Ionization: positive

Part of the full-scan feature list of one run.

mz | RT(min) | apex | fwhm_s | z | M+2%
352.001 | 1.91 | 4.0e3 | 3 | - | -
233.552 | 1.91 | 3.2e3 | 2 | - | -
336.024 | 1.91 | 2.6e3 | 2 | - | -
210.050 | 1.92 | 3.2e3 | 3 | - | -
992.291 | 1.92 | 2.3e3 | 4 | 2 | -
491.584 | 1.92 | 4.9e3 | 2 | 2 | -
439.597 | 1.92 | 3.3e3 | 2 | - | -
510.560 | 1.92 | 3.2e3 | 3 | - | -
592.610 | 1.92 | 2.2e3 | 2 | - | -
589.140 | 1.93 | 9.5e3 | 2 | 1 | -
573.143 | 1.93 | 5.9e3 | 2 | 1 | -
314.047 | 1.93 | 4.2e3 | 1 | - | -
476.036 | 1.93 | 3.8e3 | 2 | - | -
306.051 | 1.93 | 6.5e3 | 2 | - | -
479.289 | 1.93 | 6.4e3 | 2 | 2 | -
462.100 | 1.93 | 3.8e3 | 2 | - | -
461.726 | 1.93 | 2.9e3 | 2 | - | -
461.477 | 1.93 | 2.7e3 | 2 | 2 | -
425.546 | 1.93 | 2.5e3 | 2 | - | -
315.052 | 1.93 | 2.3e3 | 2 | - | -
336.069 | 1.94 | 7.3e3 | 2 | - | -
490.278 | 1.94 | 6.1e3 | 3 | 2 | -
459.062 | 1.94 | 3.4e3 | 2 | - | -
244.165 | 1.94 | 6.1e3 | 2 | - | -
357.252 | 1.94 | 4.6e3 | 2 | - | -
491.262 | 1.94 | 2.7e3 | 2 | 2 | -
468.069 | 1.94 | 2.6e3 | 5 | 2 | -
476.262 | 1.94 | 2.6e3 | 2 | - | -
421.759 | 1.94 | 2.5e3 | 3 | 2 | -
179.128 | 1.94 | 2.2e3 | 3 | - | -
483.272 | 1.95 | 1.3e4 | 2 | 2 | -
472.281 | 1.95 | 1.1e4 | 2 | 2 | -
236.073 | 1.95 | 5.7e3 | 4 | - | -
308.687 | 1.95 | 4.1e3 | 2 | 2 | -
443.769 | 1.95 | 4.0e3 | 2 | 2 | -
494.262 | 1.95 | 3.4e3 | 2 | - | -
454.762 | 1.95 | 3.2e3 | 2 | 2 | -
331.195 | 1.95 | 2.4e3 | 2 | - | -
459.601 | 1.96 | 5.0e3 | 1 | - | -
285.169 | 1.96 | 4.3e3 | 2 | 2 | -
